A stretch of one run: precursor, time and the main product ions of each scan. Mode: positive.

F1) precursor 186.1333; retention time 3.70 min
163.1151: 100;
186.1307: 23;
181.1236: 20;
181.9518: 18;
77.0080: 12;
144.8717: 9;
180.8800: 9;
161.1001: 8;
164.1129: 8;
181.0055: 8;
159.9671: 7;
175.9876: 7;
107.0440: 6;
163.0689: 6;
127.0905: 6;
146.9590: 5;
156.9725: 5;
147.1037: 5

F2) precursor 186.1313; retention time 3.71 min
163.1147: 100;
181.1257: 30;
186.1287: 29;
127.0919: 20;
164.1134: 16;
181.9710: 9;
120.9844: 6;
153.9553: 6;
93.0389: 6;
161.9749: 5;
163.9385: 5;
132.9639: 5;
171.0718: 5;
127.0643: 5;
145.0977: 4;
107.0493: 4;
131.0503: 4;
140.9836: 4

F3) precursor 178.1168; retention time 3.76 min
119.0472: 100;
137.0917: 76;
122.0395: 74;
91.0532: 72;
154.9419: 51;
123.9672: 46;
121.1006: 38;
128.0660: 37;
172.9534: 35;
142.9669: 25;
124.0713: 24

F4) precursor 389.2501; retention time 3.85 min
389.2477: 100;
154.9881: 12;
212.8817: 10;
212.9086: 9;
181.0245: 9;
241.1176: 9;
358.0190: 9;
209.1892: 8;
353.8289: 8;
342.1899: 8;
385.9956: 8;
195.1098: 8;
368.0378: 8;
371.2252: 7;
302.7062: 7;
300.6747: 7;
369.0115: 7;
387.1035: 7

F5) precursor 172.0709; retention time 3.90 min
130.0586: 100;
149.9456: 95;
150.0166: 82;
165.0599: 68;
152.0266: 63;
115.9981: 46;
113.0336: 45;
154.9597: 45;
115.9492: 43;
132.0044: 42;
137.1016: 35;
154.0804: 35;
148.0185: 34;
78.9957: 32;
131.9292: 28;
106.9932: 26;
147.9411: 26;
103.9493: 25

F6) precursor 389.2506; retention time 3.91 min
389.2503: 100;
387.2346: 15;
351.9583: 4;
149.0242: 4;
323.1252: 4;
304.9278: 4;
324.9562: 3;
238.1210: 3;
300.8428: 3;
113.0614: 3;
184.8795: 3;
334.1559: 3;
150.8951: 3;
379.0171: 3;
92.0553: 3;
177.0887: 3;
356.8451: 3;
147.0687: 3

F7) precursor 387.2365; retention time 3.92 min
387.2378: 100;
371.2244: 19;
233.1759: 16;
243.0481: 16;
109.0680: 15;
313.8388: 15;
262.1552: 13;
385.2351: 12;
181.1298: 12;
193.0136: 12;
350.3302: 11;
221.1284: 11;
369.0266: 11;
99.0452: 11;
371.0443: 11;
245.9391: 10;
177.9736: 9;
203.8839: 9

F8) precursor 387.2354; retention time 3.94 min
387.2355: 100;
212.1455: 15;
161.1373: 9;
362.0324: 9;
277.0855: 8;
385.3613: 8;
348.9602: 8;
205.9977: 7;
283.1192: 7;
268.9735: 6;
350.1134: 6;
303.1796: 5;
133.9680: 5

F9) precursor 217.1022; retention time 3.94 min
217.1030: 100;
212.9597: 11;
86.9723: 9;
199.1251: 9;
210.0144: 9;
133.0827: 6;
155.9725: 6;
98.9851: 6;
198.1775: 6;
168.9759: 5;
159.9668: 5;
194.9387: 5;
150.1023: 4;
202.9641: 4

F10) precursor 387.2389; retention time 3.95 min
387.2348: 100;
241.1363: 10;
359.0505: 8;
367.1854: 8;
247.0613: 8;
263.2059: 7;
278.1041: 7;
328.0053: 7;
156.9749: 7;
214.0659: 7;
385.2472: 7;
296.0941: 6;
369.1617: 6;
156.0888: 6;
331.3167: 6;
364.7551: 6;
161.0980: 5;
209.0145: 5

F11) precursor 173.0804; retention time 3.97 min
173.0766: 100;
90.9096: 12;
153.9617: 9;
130.0598: 7;
145.9830: 6;
167.9484: 6;
86.0876: 5;
150.0089: 4

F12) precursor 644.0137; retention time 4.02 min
644.0097: 100;
640.9962: 20;
602.0136: 11;
267.9651: 10;
427.1180: 9;
556.1985: 9;
641.4963: 8;
486.1838: 8;
580.0212: 8;
622.4902: 8;
596.9879: 7;
460.9323: 7;
177.1106: 7;
97.0150: 6;
566.9382: 6;
523.0491: 6;
533.9702: 6;
556.9377: 5

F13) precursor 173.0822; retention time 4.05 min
149.9381: 100;
161.1000: 84;
143.0908: 73;
131.0107: 71;
131.9290: 57;
150.0102: 55;
96.0895: 49;
167.9531: 49;
112.0745: 47;
156.9705: 47;
133.9264: 45;
148.9806: 37;
156.8896: 37;
151.9771: 35

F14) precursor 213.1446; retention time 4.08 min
213.1461: 100;
195.1254: 21;
201.1123: 17;
185.8242: 12;
200.0953: 12;
198.0684: 11;
197.1220: 11;
205.0835: 10;
152.9763: 9;
199.9657: 9;
165.9842: 8;
186.0912: 7;
156.9718: 6

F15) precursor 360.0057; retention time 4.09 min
313.1979: 100;
121.0363: 68;
164.9463: 57;
237.1097: 57;
341.1641: 57;
163.0740: 52;
217.0006: 48;
324.2397: 43;
195.9928: 41;
355.9540: 39;
358.2582: 37;
136.9148: 36;
95.0156: 34;
275.1518: 34;
285.0727: 34;
302.8833: 32;
291.1047: 30;
314.1985: 30

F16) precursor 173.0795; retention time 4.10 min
173.0773: 100;
130.0639: 11;
149.0666: 10;
150.0159: 8;
129.8545: 6;
131.9282: 6;
167.9534: 6;
151.9651: 5;
155.9696: 5;
148.9827: 4;
131.9632: 4;
132.0025: 4;
102.9495: 4

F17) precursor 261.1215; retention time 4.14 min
158.0518: 100;
201.1633: 70;
94.0114: 68;
168.9808: 68;
91.0531: 66;
189.1671: 66;
200.0999: 64;
224.0836: 62;
138.9888: 49;
202.1067: 49;
195.9589: 43;
249.0973: 43;
134.9849: 41;
136.9866: 41;
218.1350: 41;
203.1113: 40;
256.0151: 38;
180.0348: 36

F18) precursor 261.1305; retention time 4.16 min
261.1307: 100;
200.0990: 19;
145.0391: 11;
255.0160: 11;
202.1256: 8;
228.9827: 8;
133.0672: 8;
151.1422: 8;
244.0586: 7;
196.9505: 7;
243.1472: 6;
243.1932: 6;
93.0607: 6;
178.9460: 5;
231.1726: 5;
245.9317: 5;
244.8910: 5;
244.1685: 5

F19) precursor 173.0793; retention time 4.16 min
173.0778: 100;
150.0149: 11;
109.9709: 8;
83.9275: 8;
146.0335: 7;
153.9630: 6;
134.0966: 6;
132.0040: 6;
171.0087: 6;
130.0596: 5

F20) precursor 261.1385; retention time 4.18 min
200.0993: 100;
167.0535: 92;
158.0518: 89;
177.0615: 81;
116.0055: 78;
236.0641: 78;
200.0686: 76;
164.1458: 62;
168.9789: 62;
168.0611: 57;
245.1329: 57;
235.0046: 54;
237.2417: 54;
131.0872: 51;
199.1736: 51;
239.0751: 51;
243.0827: 51;
259.1168: 51

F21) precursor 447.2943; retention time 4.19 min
447.2957: 100;
155.0705: 15;
297.1459: 9;
424.0569: 9;
345.1666: 9;
445.3364: 8;
270.9887: 7;
279.0981: 7;
373.0672: 7;
323.8463: 7;
128.9541: 6;
276.9067: 6;
445.0201: 6;
305.9698: 5;
323.1029: 5;
352.9488: 5;
367.3895: 5;
204.0233: 5

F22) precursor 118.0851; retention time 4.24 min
118.0851: 100;
75.0556: 4

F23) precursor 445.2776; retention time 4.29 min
445.2782: 100;
443.2119: 12;
214.9812: 11;
396.8938: 10;
159.0958: 9;
363.4193: 8;
197.0601: 8;
205.0529: 8;
267.1196: 8;
292.9254: 8;
359.4334: 8;
398.2036: 8;
425.0520: 8;
93.0308: 7;
371.2348: 7;
266.0705: 7;
117.0889: 7;
426.3136: 7

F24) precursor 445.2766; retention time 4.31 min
445.2773: 100;
273.0721: 9;
217.1172: 8;
250.1666: 8;
181.0925: 8;
195.1115: 8;
227.0692: 6;
265.0608: 6;
401.2906: 6;
159.0018: 6;
276.1424: 6;
363.0388: 5;
232.0694: 5;
317.1457: 5;
416.7922: 5;
127.0742: 5;
379.2002: 5;
394.0572: 5

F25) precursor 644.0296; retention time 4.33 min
641.0137: 100;
199.1306: 49;
459.2465: 48;
213.1158: 44;
328.9992: 44;
544.8320: 43;
325.0816: 39;
550.7801: 34;
421.1062: 31;
599.0474: 30;
446.7934: 29;
131.0657: 28;
621.0047: 28;
641.5010: 28;
399.9046: 25;
146.0493: 24;
602.0153: 24;
418.1871: 23

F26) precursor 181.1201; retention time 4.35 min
181.1215: 100;
159.9702: 11;
121.1007: 10;
121.0675: 7;
174.0650: 7;
126.1268: 6;
125.9692: 6;
166.9957: 6;
97.9654: 6;
125.0785: 5;
164.0658: 5;
140.9510: 5;
161.0295: 5;
95.0870: 4;
95.9715: 4;
135.1172: 4;
163.1173: 4;
123.9876: 4

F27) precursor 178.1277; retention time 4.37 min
119.0474: 100;
97.8768: 38;
161.0605: 38;
74.9296: 26;
128.9585: 24;
88.9660: 20;
168.9603: 19

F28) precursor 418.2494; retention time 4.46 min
396.0545: 100;
371.2329: 92;
351.2026: 64;
415.0678: 62;
367.2022: 60;
294.9399: 55;
127.1485: 49;
336.0779: 49;
223.0918: 47;
285.9431: 47;
236.8268: 45;
275.0290: 43;
284.9912: 43;
388.0077: 43;
245.9529: 41;
282.1734: 40;
302.0254: 40;
313.1950: 40

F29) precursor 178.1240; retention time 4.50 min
178.1243: 100;
119.0491: 38;
159.0084: 10;
127.9654: 10;
175.0802: 10;
109.0988: 8;
136.9304: 7;
118.9191: 6;
144.9762: 5;
137.0867: 5

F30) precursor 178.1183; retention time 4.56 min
178.1221: 100;
119.0484: 19;
160.0945: 10;
153.9332: 6;
136.9288: 6;
98.9844: 5;
93.0698: 5;
159.9559: 4

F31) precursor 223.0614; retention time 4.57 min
93.0658: 100;
207.0334: 85;
205.1975: 83;
195.1285: 75;
209.0112: 75;
150.1343: 51;
130.0871: 49;
135.0837: 49;
200.9585: 47;
205.0782: 40;
205.8772: 36

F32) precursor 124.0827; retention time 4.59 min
124.0866: 100;
121.0198: 8;
111.9972: 7;
90.9441: 6;
99.9472: 6

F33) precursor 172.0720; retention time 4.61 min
148.0259: 100;
130.0622: 89;
172.0729: 70;
149.9395: 59;
140.0385: 50;
147.9333: 47;
131.9699: 42;
170.0389: 42;
152.9853: 38;
131.0018: 36;
141.9664: 36;
150.0100: 33;
167.9561: 32;
154.9586: 27;
161.0933: 26

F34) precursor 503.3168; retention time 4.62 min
503.3239: 100;
318.7842: 11;
182.9786: 11;
496.3637: 11;
157.0151: 11;
140.0633: 10;
189.0477: 10;
441.2610: 10;
161.0220: 9;
311.1589: 9;
257.0144: 8;
246.9196: 8;
349.8331: 8;
437.0551: 8;
480.5098: 7;
500.2769: 7;
349.1057: 7;
411.1174: 6

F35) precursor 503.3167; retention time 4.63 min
503.3156: 100;
291.2349: 7;
250.9772: 7;
306.8538: 7;
203.1852: 7;
162.9542: 6;
464.9607: 6;
127.0370: 6;
360.1175: 5;
431.9420: 5;
121.0294: 5;
250.1673: 5;
385.0243: 5;
311.9673: 5;
500.4027: 5;
435.5114: 4;
500.9994: 4;
147.0635: 4

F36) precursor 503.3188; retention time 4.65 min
503.3219: 100;
353.1317: 9;
174.9510: 8;
367.0097: 8;
369.0255: 8;
485.0842: 8;
391.2238: 7;
419.3213: 7;
327.2189: 7;
270.8868: 6;
227.1158: 6;
331.2031: 6;
115.9596: 6;
177.0139: 6;
242.9781: 6;
329.1360: 5;
342.0959: 5;
346.8560: 5

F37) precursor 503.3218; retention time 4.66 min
503.3181: 100;
175.1304: 11;
209.1315: 10;
183.0651: 10;
483.3597: 10;
485.3624: 10;
453.1233: 9;
269.0991: 9;
261.8990: 8;
230.0824: 8;
371.1091: 8;
307.0598: 8;
398.1644: 8;
440.8545: 7;
459.0948: 7;
112.0742: 7;
200.9415: 6;
370.9295: 6

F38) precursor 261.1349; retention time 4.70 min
261.1320: 100;
223.1112: 13;
213.9804: 10;
237.9183: 10;
259.0851: 8;
245.1096: 7;
127.1121: 6;
169.1562: 5;
185.1230: 5;
237.1282: 5;
225.0833: 5;
259.1123: 5

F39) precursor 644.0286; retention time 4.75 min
559.2750: 100;
641.0056: 96;
411.3816: 77;
361.7930: 71;
579.9027: 71;
554.3404: 69;
118.0920: 62;
230.8485: 62;
453.0686: 60;
214.9393: 58;
463.4342: 58;
487.1888: 58;
197.0760: 54;
521.6252: 54;
163.0276: 52;
99.0443: 50;
359.1942: 50;
290.0034: 48

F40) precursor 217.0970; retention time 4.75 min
212.9506: 100;
194.9879: 91;
138.0502: 88;
117.9908: 85;
87.0438: 82;
172.1104: 76;
80.9495: 73;
156.9985: 73;
176.0736: 70;
190.9581: 67;
144.0506: 64;
195.0151: 61;
198.1863: 49

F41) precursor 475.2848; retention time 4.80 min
475.2889: 100;
390.1890: 11;
269.0839: 8;
198.1190: 7;
424.2233: 7;
438.0276: 7;
454.4562: 7;
459.1835: 7;
470.9127: 7;
135.0785: 7;
193.0016: 7;
210.8922: 7;
437.2354: 7;
267.0980: 7;
282.1013: 7;
416.1556: 7;
130.0246: 6;
184.0039: 6

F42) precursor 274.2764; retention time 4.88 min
274.2782: 100;
107.0900: 13;
215.1256: 10;
247.1344: 10;
106.0839: 9;
214.9694: 9;
88.0761: 8;
135.1193: 8;
186.1247: 8;
97.0728: 8;
128.9625: 7;
133.1025: 7;
186.9885: 7;
227.1257: 7;
155.9720: 6;
96.8885: 5;
202.1143: 5;
256.2635: 5

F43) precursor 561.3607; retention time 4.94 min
561.3574: 100;
535.4061: 14;
531.1099: 11;
149.0837: 9;
168.0280: 9;
487.7810: 9;
192.0979: 8;
101.0969: 7;
480.2257: 7;
493.3124: 7;
541.0846: 7;
364.1161: 6;
420.7534: 6;
435.1720: 6;
133.0878: 6;
212.8741: 6;
293.0366: 6;
311.1220: 6

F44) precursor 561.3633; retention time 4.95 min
561.3586: 100;
401.0883: 8;
333.2372: 7;
365.2721: 7;
215.0279: 5;
217.1102: 5;
237.9754: 5;
393.9540: 5;
231.0307: 5;
235.0260: 5;
523.3425: 5;
540.1286: 5;
462.0315: 5;
289.2148: 5;
549.7371: 4;
189.9867: 4;
369.2285: 4;
268.9190: 4

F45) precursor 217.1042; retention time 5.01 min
217.1051: 100;
118.0964: 12;
170.1589: 7;
215.0911: 7;
175.1161: 7;
144.9772: 7;
133.0778: 6;
158.0209: 5

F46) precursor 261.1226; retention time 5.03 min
120.0352: 100;
160.0789: 100;
197.0133: 81;
159.8427: 72;
168.9859: 72;
196.0065: 69;
213.9645: 59

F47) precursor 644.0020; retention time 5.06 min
177.0385: 100;
266.9393: 90;
389.9476: 88;
169.1052: 82;
145.0983: 72;
389.2173: 68;
641.3265: 68;
224.0204: 65;
606.9923: 65;
545.1178: 62;
642.1861: 60;
325.1765: 57;
383.2410: 57;
201.0094: 55;
520.2800: 55;
371.2140: 52;
642.0365: 52;
117.0881: 50

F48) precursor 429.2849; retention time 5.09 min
429.2831: 100;
427.2696: 13;
197.0855: 12;
250.1996: 11;
210.1275: 10;
345.0446: 10;
391.0223: 10;
295.0892: 10;
139.0228: 8;
208.9575: 8;
331.1346: 8;
198.0148: 8;
380.9954: 8;
287.1651: 7;
169.1196: 7;
287.1068: 7;
159.0100: 7;
209.0477: 6

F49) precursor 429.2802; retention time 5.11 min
429.2861: 100;
387.2329: 16;
257.0721: 11;
404.9886: 10;
213.0913: 9;
176.0840: 8;
344.9659: 8;
427.3154: 8;
381.9447: 8;
126.0570: 8;
235.0502: 8;
307.0339: 7;
321.1932: 7;
370.7943: 6;
427.2571: 6;
270.1617: 6;
408.0979: 6;
271.0586: 5

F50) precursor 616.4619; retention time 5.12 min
616.4546: 100;
245.9389: 94;
393.9701: 83;
331.9524: 66;
247.9314: 61;
455.9855: 61;
540.0056: 57;
477.9926: 52;
212.9161: 51;
475.9961: 51;
117.0909: 50;
558.0128: 49;
287.9517: 49;
267.9389: 46;
229.9174: 45;
243.9418: 44;
289.9397: 44;
599.4301: 41

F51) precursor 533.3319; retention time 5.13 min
533.3275: 100;
262.0558: 11;
487.3220: 9;
336.9336: 9;
318.7965: 8;
470.2294: 7;
248.9648: 6;
278.8698: 6;
361.0008: 6;
469.2396: 6;
235.1586: 6;
417.6649: 6;
390.9371: 6;
87.0436: 5;
370.9351: 5;
317.1761: 5;
388.0561: 5;
516.6714: 5

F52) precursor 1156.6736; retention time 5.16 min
1156.6853: 100;
945.5435: 28;
669.4161: 23;
858.4922: 18;
1031.9886: 16;
353.2441: 13;
425.2428: 13;
538.3411: 12;
946.5149: 12;
670.4059: 12;
296.1915: 11;
296.9690: 11;
491.2350: 11;
1125.5869: 11;
223.0788: 11;
465.1184: 10;
468.2200: 10;
859.5151: 10

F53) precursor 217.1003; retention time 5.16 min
194.9432: 100;
166.9849: 56;
136.9273: 38;
161.1360: 38

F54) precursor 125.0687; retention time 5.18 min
125.0714: 100;
84.9605: 89;
112.0351: 35;
83.0588: 28

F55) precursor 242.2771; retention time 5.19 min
224.1265: 100;
213.0534: 93;
233.1108: 90;
97.1058: 85;
85.0979: 82;
176.0322: 82;
183.0966: 60;
134.0121: 50;
159.1179: 48;
179.1776: 48;
227.1594: 48

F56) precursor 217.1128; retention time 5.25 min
159.0212: 100;
156.0868: 76;
175.0857: 66;
190.0133: 44;
212.9913: 41

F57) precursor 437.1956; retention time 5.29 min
437.1927: 100;
422.2164: 17;
305.1309: 13;
415.8340: 13;
401.9577: 10;
135.0818: 9;
308.8693: 9;
304.1617: 9;
266.0339: 8;
426.0413: 8;
246.1440: 8;
247.9331: 8;
278.8177: 8;
332.1319: 8;
365.2335: 7;
120.0741: 7;
359.0905: 7;
372.9553: 7

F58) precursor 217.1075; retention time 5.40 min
194.9839: 100;
99.0446: 88;
208.0872: 79;
90.9757: 71;
159.0046: 71;
74.9333: 52;
158.0969: 52;
194.9500: 52;
195.9685: 52;
133.9257: 48;
181.1012: 48;
151.9354: 43;
194.8979: 40

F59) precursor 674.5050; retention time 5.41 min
674.5099: 100;
657.4774: 23;
501.0724: 22;
233.1775: 18;
117.0922: 18;
291.2148: 17;
416.1501: 14;
658.4662: 14;
475.0406: 13;
587.2153: 11;
157.1229: 10;
649.1793: 10;
173.1148: 9;
282.0879: 9;
578.2217: 9;
291.0709: 9;
383.2266: 9;
613.9857: 9

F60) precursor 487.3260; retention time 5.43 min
487.3235: 100;
485.1126: 12;
450.1598: 10;
437.1915: 10;
472.2481: 10;
367.1803: 9;
111.0833: 8;
233.2025: 8;
300.1640: 7;
389.0648: 7;
289.0176: 6;
315.1341: 6;
485.2541: 6;
457.1357: 6;
232.1397: 6;
427.0333: 6;
121.1021: 6;
453.7299: 6

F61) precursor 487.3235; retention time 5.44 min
487.3232: 100;
110.0707: 9;
197.0869: 9;
305.3047: 8;
299.6931: 7;
158.1278: 7;
281.1420: 7;
228.1849: 7;
291.0171: 6;
469.2299: 6;
469.0237: 5;
439.1200: 5;
250.2284: 5;
356.0229: 5;
469.3467: 5;
475.9962: 5;
485.2579: 5;
403.0286: 5

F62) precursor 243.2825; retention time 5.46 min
85.1002: 100;
119.0823: 89;
183.1772: 81;
185.8696: 78;
116.0079: 73;
200.9439: 73;
201.1024: 70;
130.0052: 68;
234.9129: 68;
226.1897: 65;
228.1432: 57;
201.8603: 54;
175.0385: 51

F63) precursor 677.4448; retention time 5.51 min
677.4490: 100;
117.0748: 10;
383.0330: 9;
503.0081: 9;
655.0745: 9;
674.5018: 9;
254.1491: 8;
506.2698: 8;
602.0922: 7;
341.8935: 7;
385.2343: 6;
304.1163: 6;
378.8394: 6;
381.2450: 6;
467.1765: 6;
224.9027: 5;
612.0319: 5;
398.8942: 5

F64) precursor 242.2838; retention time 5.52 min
242.2862: 100;
135.0806: 10;
172.9534: 10;
202.0347: 8;
85.0987: 8;
183.0741: 8;
217.9900: 6;
142.1834: 5;
172.9887: 5

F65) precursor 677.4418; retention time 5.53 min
677.4479: 100;
337.1586: 10;
452.2018: 9;
278.1009: 8;
412.9371: 8;
674.5266: 8;
162.0550: 8;
261.1313: 8;
445.0137: 8;
257.0218: 8;
381.2156: 7;
675.3674: 7;
429.1552: 7;
120.0780: 7;
319.8196: 7;
129.1031: 6;
429.2802: 6;
526.2654: 6

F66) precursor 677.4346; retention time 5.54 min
677.4418: 100;
117.0872: 14;
381.2576: 9;
81.0689: 9;
179.0102: 8;
327.0020: 7;
636.3478: 7;
399.9232: 6;
609.0579: 6;
526.2589: 6;
621.3307: 6;
675.5353: 6;
181.0389: 5;
182.9441: 5;
352.0296: 5;
503.1971: 5;
205.0063: 5;
615.9428: 5

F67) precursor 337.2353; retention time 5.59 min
337.2333: 100;
235.1525: 3;
335.1596: 3;
221.1479: 3;
89.0606: 3;
171.1323: 3;
262.1857: 3;
277.2988: 2;
291.1879: 2;
277.1335: 2;
297.9600: 2;
241.9572: 2;
301.1887: 2;
335.2184: 2;
238.9169: 2;
319.2277: 2;
291.2285: 1

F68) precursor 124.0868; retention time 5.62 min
124.0871: 100;
107.0518: 4

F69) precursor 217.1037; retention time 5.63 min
217.1040: 100;
181.1132: 10;
140.9943: 9;
87.0447: 8;
153.9431: 8;
111.1155: 5

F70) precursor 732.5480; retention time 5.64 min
732.5517: 100;
175.1299: 40;
716.5122: 40;
117.0919: 35;
353.1417: 27;
233.1789: 23;
147.1068: 22;
99.0793: 21;
349.2767: 19;
663.7949: 19;
690.8878: 19;
591.8146: 18;
429.1557: 18;
715.5219: 18;
176.1376: 16;
594.8809: 16;
729.2785: 16;
291.2188: 16

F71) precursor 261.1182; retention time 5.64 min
95.0865: 100;
124.0837: 76;
230.0209: 76;
204.1130: 71;
199.1669: 68;
238.9476: 68;
242.2170: 65;
215.0907: 50;
259.1124: 50;
241.2696: 47

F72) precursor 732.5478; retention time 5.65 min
732.5529: 100;
715.5198: 33;
233.1734: 19;
497.0093: 19;
131.0659: 17;
140.0699: 17;
408.8791: 16;
557.7888: 16;
356.2086: 15;
375.1604: 15;
349.2656: 14;
425.3097: 14;
437.1963: 14;
469.7079: 14;
484.3444: 14;
662.3905: 14;
117.0919: 14;
347.2439: 14

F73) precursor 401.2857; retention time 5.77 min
401.2874: 100;
125.0199: 13;
378.0075: 13;
399.2566: 10;
299.1811: 9;
133.9699: 9;
379.0047: 9;
327.9632: 7;
283.2662: 6;
151.9802: 6;
376.9938: 6;
399.1853: 6;
213.0519: 6;
399.1319: 6;
376.9709: 6;
388.0026: 6;
203.1248: 5;
205.0108: 5

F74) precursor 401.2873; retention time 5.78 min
401.2897: 100;
356.9977: 16;
125.0214: 10;
399.2487: 10;
255.1369: 9;
392.0081: 7;
369.1788: 7;
371.0891: 7;
116.9730: 7;
314.7282: 7;
366.9856: 7;
147.0849: 6;
237.1972: 6;
372.2253: 6;
243.9258: 6;
325.9801: 6;
339.2387: 6;
312.2267: 6

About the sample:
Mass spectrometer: maXis
Study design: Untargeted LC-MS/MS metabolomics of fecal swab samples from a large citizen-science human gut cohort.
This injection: run type: blank
Study: AmericanGut3K dataset
